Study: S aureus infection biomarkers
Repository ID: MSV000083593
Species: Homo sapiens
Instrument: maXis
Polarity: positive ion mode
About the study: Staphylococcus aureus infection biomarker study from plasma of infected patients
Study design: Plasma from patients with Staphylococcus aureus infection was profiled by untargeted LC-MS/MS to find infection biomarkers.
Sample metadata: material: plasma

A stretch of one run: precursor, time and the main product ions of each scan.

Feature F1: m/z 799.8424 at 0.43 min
149.018, 20; 159.062, 6; 160.072, 43; 203.053, 23; 204.064, 6; 209.993, 5; 218.137, 5; 256.812, 8; 264.934, 10; 266.935, 5; 280.101, 5; 322.899, 12; 372.061, 9; 413.963, 10; 622.029, 7; 671.911, 5; 799.839, 100

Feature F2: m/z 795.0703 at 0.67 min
174.049, 11; 175.054, 11; 464.070, 4; 622.029, 6; 644.009, 100; 645.020, 16

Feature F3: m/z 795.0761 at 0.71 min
174.051, 11; 175.055, 5; 643.916, 7; 644.010, 100; 645.012, 18

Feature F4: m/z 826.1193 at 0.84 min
146.059, 3; 159.089, 2; 188.070, 42; 189.071, 4; 205.096, 11; 540.008, 2; 621.853, 1; 622.028, 100; 623.032, 13; 624.032, 2

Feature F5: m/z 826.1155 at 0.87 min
146.059, 3; 159.091, 1; 188.070, 43; 189.074, 6; 205.097, 14; 540.002, 2; 621.886, 1; 622.030, 100; 623.033, 16; 624.045, 2

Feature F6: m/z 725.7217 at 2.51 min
97.030, 7; 99.047, 6; 100.075, 78; 100.111, 98; 101.115, 10; 118.086, 33; 138.062, 6; 144.101, 100; 145.102, 9; 185.126, 19; 242.080, 22; 257.089, 7; 259.106, 10; 285.081, 5; 299.171, 21; 301.067, 5; 303.098, 15; 329.076, 26; 330.082, 8; 360.116, 4; 668.103, 5; 669.105, 4

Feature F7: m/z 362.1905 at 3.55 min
190.050, 56; 206.094, 66; 207.054, 100; 222.074, 62; 233.074, 88

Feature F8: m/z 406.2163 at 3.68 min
127.032, 60; 131.000, 56; 133.085, 73; 163.017, 47; 207.053, 79; 208.967, 50; 231.048, 50; 251.077, 100; 252.086, 52; 323.089, 47; 337.206, 82; 339.222, 51; 403.704, 43

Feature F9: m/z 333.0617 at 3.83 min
157.095, 6; 158.097, 5; 170.084, 4; 197.089, 5; 198.077, 14; 209.107, 4; 210.074, 5; 211.090, 6; 212.089, 11; 213.057, 6; 213.102, 44; 214.106, 13; 225.065, 7; 226.072, 52; 227.075, 8; 227.120, 13; 229.096, 23; 239.082, 5; 240.087, 17; 241.095, 100; 242.099, 13; 254.081, 4; 255.113, 34; 256.116, 9; 257.123, 12; 283.107, 17; 284.102, 5; 333.058, 5

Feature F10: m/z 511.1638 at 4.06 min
122.022, 4; 159.113, 5; 211.063, 17; 275.060, 8; 276.061, 5; 281.075, 4; 293.069, 100; 294.073, 13; 311.047, 3; 311.078, 27; 312.083, 4; 315.232, 11; 333.238, 4; 347.127, 4; 508.317, 8

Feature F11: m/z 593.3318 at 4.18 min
126.090, 1; 164.071, 3; 166.085, 2; 180.101, 2; 271.145, 2; 272.145, 1; 273.159, 2; 285.163, 3; 301.162, 2; 327.170, 4; 343.163, 100; 344.170, 99; 345.110, 2; 345.178, 64; 346.189, 5; 393.171, 1; 466.230, 3; 467.235, 2; 468.250, 19; 469.177, 3; 469.252, 12; 470.143, 2; 470.189, 2; 470.263, 80; 471.221, 2; 471.266, 18; 591.322, 6; 593.330, 13

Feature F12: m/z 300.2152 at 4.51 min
100.074, 36; 128.068, 100; 129.074, 9; 142.086, 86; 143.089, 10; 155.979, 4; 183.097, 4; 188.093, 28; 189.098, 7; 212.127, 6; 254.206, 14; 256.132, 4; 300.214, 6

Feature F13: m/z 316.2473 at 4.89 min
84.991, 6; 85.027, 100; 86.028, 9; 137.131, 6; 144.101, 31; 145.085, 4; 155.137, 7; 173.150, 6; 183.094, 4; 229.140, 4; 238.123, 4; 257.173, 35; 258.177, 10; 316.246, 52

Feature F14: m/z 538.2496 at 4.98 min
83.047, 5; 139.032, 4; 502.231, 18; 520.160, 5; 520.244, 16; 521.236, 7; 538.249, 100

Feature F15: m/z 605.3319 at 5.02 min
192.100, 3; 237.165, 3; 297.125, 4; 299.136, 25; 300.133, 4; 346.189, 7; 357.281, 3; 384.992, 3; 385.211, 4; 393.201, 3; 406.216, 8; 414.251, 3; 430.294, 3; 447.222, 5; 448.228, 4; 478.112, 3; 478.230, 27; 479.235, 15; 480.246, 100; 481.253, 33; 482.253, 5; 487.243, 4; 513.977, 3; 603.309, 3; 605.327, 12

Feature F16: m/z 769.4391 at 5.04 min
110.071, 13; 120.079, 72; 121.082, 7; 129.102, 18; 130.063, 17; 132.081, 9; 133.058, 7; 136.075, 19; 144.079, 6; 159.091, 40; 162.092, 7; 165.055, 7; 167.088, 9; 173.090, 10; 187.071, 12; 199.107, 7; 201.085, 7; 207.112, 100; 208.112, 17; 216.098, 7; 226.120, 8; 227.105, 9; 233.163, 10; 235.107, 31; 244.094, 12; 310.177, 10; 315.126, 7; 355.189, 6

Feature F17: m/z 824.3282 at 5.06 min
110.069, 17; 120.079, 52; 121.081, 5; 129.100, 17; 130.066, 5; 133.061, 4; 136.072, 17; 155.082, 6; 159.092, 16; 162.089, 9; 187.073, 5; 207.112, 100; 208.116, 15; 209.116, 6; 227.102, 9; 233.158, 5; 235.108, 29; 236.117, 5; 240.132, 7; 244.091, 6; 267.148, 7; 300.155, 5; 310.174, 6; 315.126, 7; 355.200, 5; 364.170, 5; 382.172, 5; 536.273, 7

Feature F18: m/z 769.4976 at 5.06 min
84.080, 6; 102.055, 5; 110.069, 9; 120.079, 53; 121.079, 6; 129.101, 19; 130.061, 9; 136.074, 19; 143.079, 5; 144.081, 8; 159.091, 25; 160.094, 8; 162.091, 13; 187.072, 11; 199.106, 5; 201.121, 7; 207.112, 100; 208.115, 13; 235.108, 23; 240.136, 6; 244.092, 8; 258.114, 7; 267.145, 6; 310.174, 5; 315.132, 8; 355.198, 7; 364.162, 7; 382.178, 6

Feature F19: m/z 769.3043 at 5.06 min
86.095, 4; 102.055, 5; 110.070, 14; 112.085, 7; 120.080, 54; 121.081, 9; 129.101, 22; 130.061, 6; 136.076, 12; 159.090, 22; 162.090, 11; 173.092, 5; 185.129, 5; 187.064, 5; 201.087, 8; 207.112, 100; 208.115, 15; 226.117, 4; 227.064, 6; 227.102, 9; 233.165, 6; 235.107, 17; 244.090, 10; 285.136, 5; 310.172, 4; 364.166, 5; 382.179, 5; 536.279, 6

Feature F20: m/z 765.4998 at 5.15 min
110.069, 13; 120.079, 82; 129.101, 30; 130.062, 9; 132.079, 8; 136.076, 29; 141.066, 8; 144.076, 7; 159.092, 31; 173.092, 7; 182.084, 8; 187.074, 17; 191.120, 8; 199.107, 7; 201.084, 8; 207.113, 100; 208.115, 13; 227.103, 13; 235.110, 17; 244.090, 8; 245.139, 8; 258.113, 9; 267.150, 19; 310.180, 15; 337.185, 7; 355.195, 11; 364.165, 13; 625.311, 10

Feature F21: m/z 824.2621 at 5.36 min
110.071, 16; 120.079, 61; 129.100, 27; 130.063, 6; 132.081, 10; 133.060, 8; 136.076, 20; 144.079, 8; 159.091, 21; 162.088, 9; 173.133, 5; 186.088, 6; 187.072, 6; 195.086, 5; 199.105, 6; 201.092, 6; 207.112, 100; 208.115, 10; 227.063, 9; 227.100, 10; 235.106, 48; 236.111, 9; 240.138, 6; 244.089, 7; 258.116, 7; 310.176, 9; 315.136, 7; 364.169, 6

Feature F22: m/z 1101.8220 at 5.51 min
120.079, 37; 129.100, 14; 130.048, 11; 136.074, 52; 147.075, 21; 169.096, 12; 173.127, 7; 216.096, 9; 219.148, 12; 229.118, 11; 230.115, 12; 231.100, 7; 234.127, 8; 248.124, 62; 249.123, 11; 270.146, 25; 276.133, 8; 376.190, 7; 398.208, 21; 416.213, 100; 417.215, 27; 422.209, 8; 440.217, 29; 544.273, 10; 643.793, 7; 702.340, 10; 815.431, 9; 816.435, 6

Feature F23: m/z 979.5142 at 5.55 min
120.078, 65; 121.082, 22; 129.100, 22; 130.047, 20; 136.075, 85; 147.075, 40; 169.093, 18; 201.122, 21; 216.098, 30; 219.148, 12; 230.113, 23; 231.097, 13; 234.125, 16; 248.124, 58; 262.118, 11; 264.136, 11; 270.146, 26; 283.144, 15; 311.138, 12; 311.174, 11; 315.167, 12; 379.153, 12; 398.203, 30; 416.215, 100; 417.210, 27; 440.212, 30; 537.276, 13; 606.281, 11

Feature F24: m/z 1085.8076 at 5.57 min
102.056, 8; 120.078, 29; 129.101, 13; 136.074, 62; 141.100, 12; 169.095, 34; 173.129, 8; 191.101, 12; 201.124, 14; 212.100, 11; 216.099, 10; 219.150, 7; 223.107, 7; 230.112, 13; 234.121, 9; 243.133, 8; 248.122, 8; 270.142, 28; 288.154, 100; 289.153, 17; 376.181, 8; 398.199, 8; 416.211, 21; 440.213, 28; 441.219, 8; 511.249, 8; 556.274, 9; 574.283, 12

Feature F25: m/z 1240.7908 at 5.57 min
101.071, 8; 120.079, 16; 129.100, 8; 136.073, 18; 137.077, 5; 141.100, 7; 169.096, 22; 216.095, 11; 219.148, 7; 229.120, 6; 230.111, 11; 247.144, 8; 248.120, 9; 270.141, 23; 288.154, 100; 289.159, 11; 297.153, 6; 311.164, 6; 330.177, 6; 383.202, 6; 398.195, 7; 400.214, 7; 416.208, 24; 417.216, 6; 440.213, 14; 441.216, 6; 529.263, 7; 574.279, 7

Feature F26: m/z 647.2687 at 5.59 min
159.090, 4; 187.104, 3; 190.084, 7; 205.093, 7; 229.093, 4; 239.117, 3; 253.101, 3; 255.114, 16; 256.118, 5; 269.132, 4; 271.108, 3; 282.129, 3; 283.108, 4; 285.127, 6; 286.128, 9; 287.126, 4; 299.138, 100; 300.144, 16; 301.121, 7; 317.117, 4; 327.128, 9; 329.145, 5; 383.157, 4; 413.168, 8; 441.166, 14; 442.163, 5; 443.181, 5; 643.997, 3

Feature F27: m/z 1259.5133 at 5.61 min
120.080, 9; 129.101, 10; 130.048, 7; 136.074, 14; 147.073, 12; 169.093, 10; 216.095, 6; 230.116, 8; 248.125, 31; 252.132, 4; 269.124, 4; 270.146, 13; 288.154, 7; 311.142, 4; 311.171, 5; 398.204, 18; 399.204, 6; 416.213, 100; 417.216, 17; 418.217, 6; 440.212, 24; 544.268, 5; 545.282, 4; 594.273, 4; 627.294, 4; 702.347, 5; 815.433, 4; 1259.514, 4

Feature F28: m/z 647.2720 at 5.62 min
84.078, 6; 160.084, 6; 187.084, 8; 188.067, 6; 190.084, 12; 205.092, 5; 207.110, 6; 226.114, 6; 241.101, 6; 255.101, 6; 281.122, 7; 285.109, 7; 296.959, 6; 299.137, 100; 300.143, 25; 301.107, 6; 311.128, 6; 313.154, 15; 326.120, 9; 343.125, 7; 366.153, 7; 441.160, 6; 442.176, 6; 443.195, 9; 446.976, 6; 508.494, 6; 645.278, 8; 647.275, 16

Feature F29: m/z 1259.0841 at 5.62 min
101.070, 5; 120.077, 9; 129.099, 12; 136.074, 10; 147.077, 14; 169.098, 20; 216.094, 7; 223.108, 6; 230.110, 9; 248.121, 49; 270.143, 18; 288.155, 10; 311.174, 7; 380.191, 5; 398.168, 5; 398.204, 15; 399.196, 5; 416.213, 100; 417.221, 26; 418.234, 5; 422.207, 5; 440.214, 26; 441.216, 8; 526.263, 5; 544.267, 12; 556.271, 5; 594.251, 6; 944.453, 6

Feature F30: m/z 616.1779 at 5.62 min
192.103, 4; 204.173, 4; 313.144, 6; 498.143, 6; 555.165, 4; 556.043, 4; 557.165, 46; 558.164, 15; 559.165, 7; 614.177, 12; 616.171, 100

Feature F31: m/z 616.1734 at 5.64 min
147.101, 5; 225.103, 4; 232.965, 4; 313.124, 6; 313.155, 11; 392.218, 4; 544.152, 4; 555.168, 5; 557.106, 8; 557.163, 61; 558.165, 20; 614.193, 15; 616.180, 100

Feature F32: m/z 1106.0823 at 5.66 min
101.071, 12; 120.079, 51; 129.102, 25; 130.050, 12; 136.074, 67; 147.073, 26; 169.096, 19; 171.078, 11; 173.091, 12; 201.123, 11; 212.100, 12; 216.096, 27; 231.099, 10; 247.148, 11; 248.124, 62; 251.105, 11; 270.147, 29; 288.158, 23; 377.174, 15; 398.203, 20; 400.211, 10; 416.215, 100; 417.216, 40; 440.217, 32; 684.333, 11; 702.339, 13; 815.422, 10; 1074.442, 11

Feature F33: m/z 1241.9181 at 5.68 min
101.070, 9; 120.077, 13; 129.102, 7; 136.073, 17; 141.065, 8; 141.103, 9; 165.103, 6; 169.096, 19; 184.073, 9; 191.104, 10; 201.123, 8; 219.152, 8; 230.110, 7; 248.125, 8; 262.111, 8; 269.125, 10; 270.142, 23; 288.154, 100; 289.156, 15; 359.166, 6; 361.189, 6; 376.189, 8; 398.199, 14; 400.178, 5; 416.211, 25; 440.216, 21; 622.026, 7; 628.323, 6

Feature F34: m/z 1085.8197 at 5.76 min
120.081, 53; 129.099, 16; 136.073, 49; 141.102, 14; 147.075, 20; 169.097, 24; 201.121, 9; 216.098, 25; 229.117, 11; 248.124, 16; 269.125, 9; 270.145, 18; 283.145, 11; 287.132, 9; 288.115, 10; 288.156, 100; 289.158, 21; 311.140, 10; 311.173, 10; 375.194, 11; 382.207, 10; 416.220, 33; 417.219, 11; 422.201, 11; 440.212, 28; 441.214, 9; 509.205, 9; 556.266, 9

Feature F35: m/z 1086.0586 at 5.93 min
104.106, 14; 120.080, 51; 129.102, 28; 130.050, 12; 136.075, 56; 141.104, 15; 169.096, 34; 201.123, 23; 203.101, 11; 214.116, 12; 216.099, 18; 229.119, 13; 230.112, 13; 248.123, 21; 262.117, 15; 270.143, 30; 283.144, 22; 288.155, 100; 289.152, 16; 312.154, 11; 382.200, 11; 383.187, 11; 398.206, 24; 416.214, 62; 417.219, 19; 440.214, 35; 511.247, 11; 585.251, 18

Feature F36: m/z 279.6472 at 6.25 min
86.090, 7; 98.983, 7; 104.107, 26; 110.974, 6; 112.984, 5; 118.921, 5; 124.997, 50; 128.982, 6; 136.932, 13; 146.995, 7; 149.010, 9; 154.942, 16; 162.946, 16; 165.005, 7; 166.065, 8; 172.954, 16; 179.022, 8; 180.957, 11; 181.024, 14; 184.073, 100; 185.071, 6; 190.963, 28; 198.969, 29; 203.062, 9; 216.978, 37; 228.985, 10; 239.095, 10; 240.099, 15

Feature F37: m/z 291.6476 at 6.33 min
86.097, 6; 91.053, 9; 104.107, 37; 105.071, 5; 112.990, 14; 118.920, 6; 124.999, 24; 131.000, 6; 136.932, 6; 149.011, 7; 159.009, 5; 162.948, 12; 172.953, 10; 173.010, 5; 180.957, 6; 184.041, 8; 184.074, 100; 185.077, 5; 190.961, 25; 192.957, 11; 198.970, 11; 210.962, 5; 214.961, 4; 216.977, 51; 228.978, 16; 231.929, 5; 240.094, 5; 246.981, 5

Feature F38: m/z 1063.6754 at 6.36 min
104.106, 25; 105.110, 2; 184.073, 49; 185.076, 3; 258.111, 2; 483.251, 7; 484.253, 2; 502.330, 6; 503.333, 1; 520.341, 100; 521.344, 27; 522.347, 5; 526.330, 5; 527.335, 1; 534.355, 2; 542.323, 15; 543.326, 5; 544.341, 95; 545.344, 27; 546.347, 5; 558.355, 1; 623.440, 1; 1061.663, 2; 1063.677, 16

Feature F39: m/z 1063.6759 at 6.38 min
86.094, 2; 104.106, 43; 105.110, 4; 184.073, 65; 185.076, 5; 258.106, 4; 483.179, 2; 483.249, 25; 484.253, 10; 485.257, 1; 502.331, 8; 503.333, 1; 520.340, 100; 521.347, 30; 522.344, 5; 526.331, 4; 534.362, 2; 542.324, 50; 543.324, 17; 544.340, 97; 545.343, 26; 546.349, 4; 547.354, 1; 558.359, 2; 566.321, 2; 623.441, 2; 1061.650, 4; 1063.681, 11

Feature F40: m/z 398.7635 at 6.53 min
86.095, 5; 125.000, 14; 133.970, 3; 147.117, 4; 154.092, 3; 159.121, 3; 163.015, 15; 166.058, 3; 170.063, 3; 181.024, 4; 184.072, 21; 187.008, 4; 193.032, 3; 216.982, 4; 264.270, 3; 283.258, 4; 295.191, 5; 296.296, 5; 313.206, 6; 319.195, 31; 320.202, 3; 331.217, 12; 337.207, 100; 338.212, 23; 339.221, 7; 341.200, 6; 342.205, 3; 355.218, 8

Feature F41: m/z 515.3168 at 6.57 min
86.096, 4; 104.106, 63; 105.108, 2; 146.982, 20; 162.948, 2; 163.015, 2; 180.958, 3; 184.074, 9; 198.966, 4; 216.979, 9; 240.099, 7; 296.945, 3; 308.943, 2; 313.274, 31; 314.280, 4; 334.960, 4; 364.022, 2; 415.219, 3; 419.188, 2; 419.259, 4; 437.198, 3; 449.202, 5; 459.250, 100; 460.253, 5; 467.213, 3; 478.261, 4; 478.331, 18; 479.333, 6

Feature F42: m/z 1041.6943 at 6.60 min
104.106, 28; 105.111, 2; 184.074, 57; 185.080, 2; 258.112, 3; 459.250, 4; 478.331, 7; 479.337, 1; 496.341, 100; 497.345, 23; 498.345, 4; 510.365, 1; 518.326, 8; 519.330, 3; 528.346, 7; 529.348, 2; 544.343, 2; 545.342, 1; 546.358, 95; 547.265, 1; 547.362, 28; 548.365, 4; 560.371, 1; 568.338, 1; 1041.694, 13

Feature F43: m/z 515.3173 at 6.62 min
86.086, 4; 102.057, 5; 104.107, 52; 105.114, 4; 146.983, 34; 184.075, 20; 228.996, 4; 240.033, 5; 312.289, 4; 313.274, 44; 337.203, 6; 459.181, 10; 459.250, 100; 460.252, 6; 478.333, 18

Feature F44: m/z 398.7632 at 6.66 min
86.094, 4; 91.051, 3; 95.088, 3; 98.987, 5; 124.998, 11; 146.998, 3; 163.016, 25; 181.030, 4; 184.075, 13; 199.075, 6; 216.983, 14; 239.240, 3; 262.253, 5; 283.260, 4; 295.197, 4; 313.208, 9; 319.194, 54; 320.203, 10; 321.190, 3; 321.214, 4; 331.214, 24; 332.227, 4; 335.187, 5; 337.205, 100; 338.210, 25; 339.203, 6; 355.219, 6; 356.218, 4

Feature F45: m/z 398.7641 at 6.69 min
86.097, 6; 98.983, 3; 107.089, 4; 119.081, 3; 125.000, 10; 137.002, 3; 137.062, 3; 163.018, 15; 165.016, 3; 181.027, 8; 184.075, 28; 186.047, 2; 216.976, 6; 262.260, 5; 295.189, 4; 311.188, 3; 313.196, 7; 319.196, 20; 320.195, 9; 321.208, 3; 331.219, 11; 337.151, 3; 337.208, 100; 338.209, 14; 339.210, 10; 355.214, 10; 356.221, 4; 360.221, 3

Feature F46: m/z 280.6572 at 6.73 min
86.094, 4; 104.107, 42; 105.112, 4; 112.989, 13; 118.919, 6; 125.001, 18; 131.000, 14; 136.932, 26; 149.012, 15; 154.942, 19; 162.947, 18; 163.017, 10; 166.061, 5; 172.955, 18; 180.958, 17; 181.024, 5; 184.073, 100; 185.076, 4; 190.964, 40; 192.962, 9; 198.968, 15; 208.004, 3; 210.969, 8; 214.967, 5; 216.980, 46; 226.013, 5; 228.980, 20; 244.028, 6

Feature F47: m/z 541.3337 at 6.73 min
86.097, 5; 104.107, 64; 105.109, 3; 135.116, 2; 146.982, 15; 163.017, 3; 180.956, 2; 184.074, 17; 198.969, 3; 216.980, 6; 240.102, 5; 254.995, 2; 334.964, 3; 339.223, 7; 339.291, 24; 340.296, 3; 441.237, 3; 445.205, 4; 445.279, 2; 457.209, 2; 475.216, 9; 476.222, 4; 485.266, 100; 486.270, 7; 501.239, 3; 504.282, 4; 504.348, 17; 505.350, 6

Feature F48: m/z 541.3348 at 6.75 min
86.096, 3; 104.107, 59; 105.112, 3; 146.982, 22; 163.019, 2; 176.996, 2; 184.074, 15; 198.971, 4; 216.979, 5; 240.101, 5; 254.996, 3; 308.948, 2; 314.069, 3; 334.963, 3; 339.223, 4; 339.291, 25; 340.231, 2; 340.293, 2; 441.241, 3; 446.210, 2; 457.206, 3; 475.217, 9; 476.218, 2; 485.267, 100; 486.271, 5; 504.279, 3; 504.348, 13; 505.355, 5

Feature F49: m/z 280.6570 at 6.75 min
86.097, 17; 104.106, 54; 112.990, 19; 118.920, 11; 125.000, 21; 131.000, 11; 135.924, 7; 136.931, 19; 149.013, 20; 150.037, 6; 154.942, 11; 162.942, 12; 163.011, 6; 166.062, 11; 167.021, 8; 172.952, 22; 180.959, 11; 184.074, 100; 190.964, 55; 192.955, 8; 198.969, 35; 208.010, 6; 210.974, 8; 214.965, 5; 216.981, 67; 226.018, 5; 228.981, 20; 244.029, 8

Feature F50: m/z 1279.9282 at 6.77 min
104.107, 7; 125.000, 1; 184.074, 100; 185.077, 5; 186.080, 2; 198.088, 1; 485.262, 1; 504.350, 2; 522.282, 2; 522.358, 38; 523.367, 8; 524.365, 2; 536.366, 1; 544.339, 3; 545.349, 1; 597.514, 1; 721.493, 2; 758.479, 1; 758.577, 30; 759.459, 2; 759.582, 12; 760.572, 4; 761.593, 1; 780.565, 3; 781.562, 2; 808.580, 1; 1277.903, 1; 1279.926, 8

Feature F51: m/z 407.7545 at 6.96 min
121.100, 6; 124.999, 7; 134.979, 5; 144.995, 7; 155.001, 8; 163.017, 33; 163.148, 6; 169.017, 8; 172.991, 6; 176.988, 7; 178.982, 5; 181.024, 7; 183.011, 10; 184.072, 100; 185.079, 12; 189.009, 17; 189.034, 6; 191.008, 12; 195.068, 7; 213.011, 6; 237.068, 8; 242.002, 6; 258.015, 6; 262.253, 19; 264.268, 11; 333.154, 8; 334.174, 11; 335.173, 6
